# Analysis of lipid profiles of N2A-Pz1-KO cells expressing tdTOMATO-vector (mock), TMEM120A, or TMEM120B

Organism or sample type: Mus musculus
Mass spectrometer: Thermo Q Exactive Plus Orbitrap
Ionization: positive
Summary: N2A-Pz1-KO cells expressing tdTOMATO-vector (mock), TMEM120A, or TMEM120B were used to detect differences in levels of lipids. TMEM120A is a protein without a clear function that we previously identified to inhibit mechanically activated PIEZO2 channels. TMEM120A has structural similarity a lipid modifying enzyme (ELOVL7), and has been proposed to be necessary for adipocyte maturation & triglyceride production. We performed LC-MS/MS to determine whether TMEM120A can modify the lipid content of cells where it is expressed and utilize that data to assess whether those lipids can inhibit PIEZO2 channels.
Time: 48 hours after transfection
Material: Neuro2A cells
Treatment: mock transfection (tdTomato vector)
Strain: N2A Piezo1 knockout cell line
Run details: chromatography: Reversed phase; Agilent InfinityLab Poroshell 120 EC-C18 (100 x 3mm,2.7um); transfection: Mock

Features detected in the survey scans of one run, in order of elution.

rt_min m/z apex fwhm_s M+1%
17.56 1016.9565 1.2e5 12 80
17.56 651.6066 9.8e4 14 -
17.56 440.2789 8.3e4 209 -
17.57 674.5918 6.0e5 18 -
17.57 851.8243 3.9e5 11 -
17.57 990.9407 2.6e5 10 66
17.57 976.9253 1.8e5 13 83
17.57 894.8476 1.2e5 23 -
17.57 855.7760 1.0e5 9 70
17.57 886.7899 9.1e4 10 -
17.57 589.9471 7.8e4 286 -
17.57 597.0145 7.7e4 269 -
17.58 911.8023 3.3e5 12 66
17.58 380.2790 2.1e5 436 -
17.58 705.7146 1.8e5 17 -
17.58 356.3514 8.6e4 8 -
17.60 501.4080 1.8e5 333 -
17.60 1002.9408 1.3e5 11 66
17.60 478.3887 2.6e5 424 -
17.62 876.8366 3.3e5 11 63
17.62 960.8893 1.7e5 17 58
17.63 694.6485 3.3e5 11 52
17.64 958.8783 6.2e5 14 -
17.64 937.8179 2.6e5 11 71
17.65 968.8836 1.4e5 20 75
17.66 914.8523 2.5e5 16 70
17.66 963.8333 8.5e4 10 -
17.67 959.8818 4.1e5 15 -
17.67 383.3665 2.4e5 13 35
17.70 656.6333 9.0e4 14 -
17.72 661.5887 1.2e5 8 -
17.73 908.8991 6.6e5 11 72
17.73 922.9149 6.3e5 10 61
17.73 593.5866 1.3e5 12 49
17.73 509.4923 1.2e5 11 41
17.73 551.5029 9.8e4 10 35
17.73 579.5341 8.4e4 12 -
17.74 821.7949 5.3e5 11 61
17.74 920.8635 1.9e5 21 67
17.74 682.6500 1.8e5 11 59
17.74 868.8573 1.2e5 11 28
17.74 984.8936 8.7e4 15 71
17.75 538.5270 1.9e5 12 21
17.76 566.5582 4.4e5 12 -
17.77 847.8102 3.9e5 13 -
17.77 402.2270 9.0e4 236 -
17.77 895.8505 8.1e4 25 -
17.79 537.5237 5.1e5 14 -
17.79 893.8716 4.4e5 12 -
17.79 567.5615 9.9e4 11 -
17.79 948.9305 5.8e5 12 65
17.79 848.8139 2.6e5 11 34
17.80 934.9147 6.7e5 12 64
17.80 946.8784 1.1e5 15 -
17.81 867.8489 4.1e5 15 -
17.82 871.7985 2.8e5 13 27
17.83 591.5704 4.5e5 13 45
17.83 563.5393 2.7e5 14 45
17.83 947.8823 7.5e4 16 -
17.84 873.8254 1.2e5 12 69
17.85 960.9304 2.3e5 13 76
17.85 940.8680 1.1e5 16 79
17.86 896.8109 4.1e5 13 34
17.86 918.8832 3.0e5 13 62
17.86 974.9461 1.7e5 14 87
17.89 895.8075 6.2e5 14 -
17.90 330.3362 7.6e4 332 -
17.92 916.8681 6.1e5 16 -
17.93 922.8271 8.2e4 15 38
17.95 917.8715 4.1e5 16 -
17.98 921.8235 1.2e5 15 -
17.98 914.8219 1.0e5 11 38
17.98 1018.9726 7.5e4 12 -
17.98 852.8371 2.6e5 17 61
17.98 698.6814 1.1e5 12 -
17.99 676.6076 3.4e5 12 23
17.99 939.8339 2.9e5 13 66
18.00 670.6492 4.7e5 11 54
18.00 913.8185 1.6e5 13 -
18.00 883.8079 7.8e4 12 -
18.01 878.8526 4.4e5 13 59
18.01 701.6198 2.3e5 13 61
18.01 1004.9569 9.3e4 11 72
18.02 675.6043 6.6e5 12 -
18.02 724.6959 8.1e4 13 -
18.06 904.8682 2.2e5 15 65
18.07 965.8496 2.2e5 13 66
18.10 986.9099 4.1e5 14 71
18.10 942.8838 1.1e5 17 -
18.11 991.8655 7.5e4 12 -
18.14 943.8873 7.8e4 16 -
18.20 869.8626 1.7e5 12 19
18.21 936.9307 3.0e5 11 62
18.21 537.5238 2.4e5 12 41
18.22 922.8789 9.8e4 23 -
18.23 849.8264 2.4e5 11 66
18.23 950.9464 2.3e5 10 71
18.24 593.5862 3.3e5 12 44
18.25 565.5550 3.1e5 13 43
18.25 921.9028 2.6e5 13 -
18.25 948.8945 1.3e5 15 68
18.27 962.9462 3.1e5 12 -
18.27 875.8417 1.9e5 12 68
18.27 563.5393 1.3e5 13 51
18.28 976.9621 2.2e5 13 77
18.28 974.9102 9.2e4 15 69
18.29 619.6017 1.0e5 14 -
18.30 963.9496 2.2e5 12 38
18.30 922.9076 9.3e4 13 -
18.30 1002.9776 8.8e4 14 76
18.30 591.5706 1.4e5 15 -
18.34 923.8391 4.3e5 14 69
18.35 946.9147 1.7e5 15 69
18.35 988.9619 1.2e5 13 75
18.40 944.8996 3.1e5 16 70
18.45 941.8499 1.7e5 11 65
18.48 880.8687 1.3e5 16 67
18.51 1032.9886 7.5e4 12 75
18.52 967.8655 2.8e5 13 71
18.53 906.8842 2.3e5 14 63
18.53 991.9427 9.4e4 13 -
18.55 993.8812 1.8e5 13 72
18.55 703.6357 9.4e4 11 47
18.57 724.6961 2.1e5 11 51
18.57 1015.9451 1.5e5 16 59
18.58 932.8999 1.2e5 15 73
18.58 729.6514 7.9e4 11 60
18.62 1014.9417 2.2e5 17 -
18.74 565.5552 1.2e5 14 51
18.75 899.8395 4.3e5 12 65
18.76 964.9622 1.3e5 12 79
18.76 877.8578 1.0e5 11 69
18.76 976.9260 8.2e4 14 -
18.77 978.9781 9.6e4 12 70
18.78 537.5240 9.9e4 12 42
18.78 593.5865 8.2e4 14 44
18.79 923.9124 1.4e5 13 33
18.80 926.8583 3.8e5 13 33
18.80 1004.9936 1.2e5 15 67
18.81 990.9778 1.7e5 13 -
18.82 925.8549 6.1e5 13 -
18.83 974.9461 1.0e5 15 -
18.84 991.9812 1.2e5 13 41
18.84 903.8733 9.6e4 13 60
18.85 951.8706 2.7e5 15 -
18.88 952.8740 1.9e5 15 39
18.94 973.9345 1.1e5 17 -
18.97 972.9312 1.5e5 17 -
19.01 965.9294 3.2e5 11 35
19.04 964.9261 4.4e5 12 -
19.04 969.8813 9.2e4 12 74
19.05 992.9484 2.4e5 13 -
19.07 995.8969 1.8e5 13 68
19.08 934.9156 1.3e5 15 64
19.12 1016.9573 4.8e5 15 72
19.12 1021.9126 9.7e4 15 79
19.17 1042.9731 1.0e5 18 77
19.19 752.7273 4.5e5 11 55
19.19 757.6826 1.9e5 11 62
19.34 928.8743 1.5e5 12 -
19.38 927.8709 2.3e5 13 -
19.39 953.8863 3.3e5 14 -
19.39 950.9379 3.0e5 14 25
19.39 977.9655 7.4e4 14 -
19.41 1019.0092 8.5e4 15 -
19.43 954.8898 2.3e5 14 40
19.45 974.9468 5.0e5 15 71
19.45 979.9021 1.4e5 14 76
19.64 992.9577 1.2e5 13 -
19.66 993.9611 8.9e4 13 -
19.70 1018.9733 4.3e5 13 71
19.70 1023.9285 9.8e4 12 70
19.74 1044.9889 2.7e5 15 -
19.74 1046.9964 8.5e4 16 39
19.77 1045.9923 2.1e5 15 -
19.81 1071.0045 7.4e4 17 -
19.81 1163.0521 7.2e4 13 -
19.89 780.7587 1.8e5 12 56
19.90 785.7140 8.3e4 11 -
19.90 759.6984 7.5e4 13 61
20.04 955.9022 8.8e4 13 59
20.05 950.9470 2.7e5 13 74
20.08 976.9626 4.9e5 15 69
20.09 982.9212 1.1e5 14 36
20.11 981.9178 1.4e5 15 -
20.13 1002.9782 1.8e5 16 78
20.39 1047.0045 2.6e5 15 75
20.41 1049.0112 7.6e4 13 29
20.44 1075.0272 8.9e4 16 -
20.45 1073.0200 2.7e5 15 -
20.47 1074.0234 2.1e5 15 -
20.48 555.8893 7.6e4 267 -
20.51 1191.0833 8.0e4 15 87
20.55 1099.0357 9.2e4 17 75
20.56 375.1563 1.7e5 270 -
20.69 369.3513 3.5e5 15 -
20.73 370.3546 9.9e4 16 16
20.83 1004.9940 1.6e5 16 77
21.01 360.3233 2.8e5 263 -
21.13 413.2659 8.7e4 239 -
21.20 441.2972 8.3e4 259 -
21.22 1075.0357 1.5e5 15 79
21.26 1101.0513 2.0e5 16 81
21.33 393.2970 7.6e4 272 -
21.35 1127.0671 7.3e4 17 86
21.68 1033.0253 7.3e4 16 82
21.83 307.0991 9.1e4 302 -
22.06 516.2088 2.4e5 18 26
22.07 521.1641 7.4e4 18 28
22.10 331.2088 8.3e4 237 -
22.18 383.2037 4.8e5 240 21
22.19 360.1502 1.1e5 17 13
22.20 365.1357 1.6e5 198 -
22.20 399.1782 1.2e5 13 -
22.21 337.1044 1.6e5 176 -
22.21 365.1057 1.4e5 14 14
22.24 515.0083 2.2e5 9 14
22.24 597.0112 8.8e4 9 15
22.25 433.0049 3.8e5 9 11
22.26 351.0016 5.1e5 10 9
22.27 329.0072 1.5e5 19 10
22.27 812.5425 1.2e5 10 42
22.28 874.6542 1.5e5 17 55
22.28 846.6229 1.2e5 15 52
22.29 818.5918 7.9e4 16 48
22.30 353.2225 8.4e4 16 26
22.38 790.5602 3.3e5 18 49
22.38 762.5289 8.1e4 16 43
22.44 760.3021 8.0e4 28 33
22.45 777.3288 9.3e4 45 -
22.60 404.9933 1.1e5 25 -
22.62 377.0796 7.4e4 2 -
22.64 322.9901 1.9e5 26 12
22.64 361.1020 9.6e4 23 12
22.65 341.0007 7.7e4 24 12
22.68 319.0551 1.3e5 25 5
22.69 496.9571 1.7e5 33 -
22.69 301.0445 1.4e5 23 8
22.71 414.9538 1.3e5 31 -
22.79 316.9970 8.1e4 46 -
